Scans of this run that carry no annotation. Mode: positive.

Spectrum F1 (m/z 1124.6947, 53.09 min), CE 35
[
x=864.483 | I=29
x=899.539 | I=23
x=995.611 | I=89
x=1038.606 | I=39
x=1066.013 | I=391
x=1066.638 | I=1000
x=1067.655 | I=46
x=1096.563 | I=43
x=1105.991 | I=62
x=1106.624 | I=287
]

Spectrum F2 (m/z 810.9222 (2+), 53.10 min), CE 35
[
x=665.769 | I=148
x=666.499 | I=98
x=679.817 | I=483
x=680.467 | I=443
x=722.407 | I=121
x=736.360 | I=1000
x=737.003 | I=818
x=787.876 | I=220
x=788.601 | I=159
x=793.343 | I=106
x=1065.481 | I=120
x=1164.459 | I=282
x=1165.462 | I=141
x=1221.591 | I=110
]

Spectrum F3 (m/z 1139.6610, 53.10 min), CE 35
[
x=1010.663 | I=36
x=1053.566 | I=32
x=1081.529 | I=1000
x=1082.469 | I=48
x=1111.592 | I=26
x=1121.556 | I=384
]

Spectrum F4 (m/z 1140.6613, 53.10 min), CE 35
[
x=1010.506 | I=25
x=1011.521 | I=34
x=1054.506 | I=29
x=1081.575 | I=508
x=1082.541 | I=1000
x=1083.555 | I=23
x=1112.720 | I=34
x=1121.586 | I=185
x=1122.575 | I=437
]

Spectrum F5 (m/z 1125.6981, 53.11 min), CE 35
[
x=995.569 | I=48
x=996.605 | I=60
x=1038.614 | I=22
x=1039.650 | I=38
x=1066.508 | I=585
x=1067.566 | I=1000
x=1068.730 | I=26
x=1096.829 | I=22
x=1097.758 | I=32
x=1106.572 | I=124
x=1107.588 | I=292
]

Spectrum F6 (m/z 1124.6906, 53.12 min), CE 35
[
x=864.495 | I=27
x=994.633 | I=28
x=995.597 | I=77
x=1038.676 | I=41
x=1065.786 | I=319
x=1066.621 | I=1000
x=1067.526 | I=41
x=1096.700 | I=35
x=1105.606 | I=32
x=1106.565 | I=284
]

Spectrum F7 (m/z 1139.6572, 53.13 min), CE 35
[
x=1010.521 | I=38
x=1053.584 | I=25
x=1081.558 | I=1000
x=1082.597 | I=32
x=1111.557 | I=31
x=1121.583 | I=372
]

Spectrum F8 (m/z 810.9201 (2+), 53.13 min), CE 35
[
x=666.016 | I=136
x=680.046 | I=511
x=722.617 | I=161
x=727.598 | I=48
x=736.555 | I=1000
x=737.393 | I=142
x=788.081 | I=206
x=793.209 | I=85
x=1065.437 | I=70
x=1066.553 | I=45
x=1164.521 | I=161
x=1165.532 | I=87
x=1166.497 | I=34
x=1221.558 | I=72
]

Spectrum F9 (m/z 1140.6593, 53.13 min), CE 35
[
x=1010.545 | I=33
x=1011.535 | I=37
x=1053.677 | I=21
x=1054.633 | I=21
x=1081.523 | I=629
x=1082.559 | I=1000
x=1112.687 | I=46
x=1121.704 | I=304
x=1122.609 | I=387
]

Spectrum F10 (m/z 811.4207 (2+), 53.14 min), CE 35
[
x=666.230 | I=90
x=666.938 | I=36
x=680.240 | I=372
x=681.012 | I=110
x=722.964 | I=130
x=727.868 | I=40
x=736.989 | I=1000
x=788.532 | I=167
x=793.760 | I=80
x=1066.492 | I=70
x=1164.528 | I=64
x=1165.559 | I=153
x=1166.538 | I=47
x=1222.604 | I=55
]

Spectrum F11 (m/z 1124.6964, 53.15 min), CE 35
[
x=864.593 | I=23
x=994.672 | I=38
x=995.602 | I=75
x=1038.669 | I=41
x=1065.775 | I=342
x=1066.631 | I=1000
x=1067.627 | I=43
x=1096.725 | I=40
x=1105.849 | I=74
x=1106.618 | I=268
]

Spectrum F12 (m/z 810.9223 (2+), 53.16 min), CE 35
[
x=666.028 | I=143
x=680.051 | I=492
x=681.036 | I=45
x=722.558 | I=119
x=736.545 | I=1000
x=737.420 | I=94
x=788.096 | I=198
x=793.161 | I=79
x=801.614 | I=49
x=1065.445 | I=53
x=1164.533 | I=202
x=1165.497 | I=64
x=1221.575 | I=80
x=1222.549 | I=57
]

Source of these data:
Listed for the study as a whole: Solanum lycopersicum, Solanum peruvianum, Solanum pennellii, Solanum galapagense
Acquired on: LTQ-FT (Thermo Fisher Scientific)
Sample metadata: cultivar: LA0716; organism: Solanum pennellii; tissue: fruit
Data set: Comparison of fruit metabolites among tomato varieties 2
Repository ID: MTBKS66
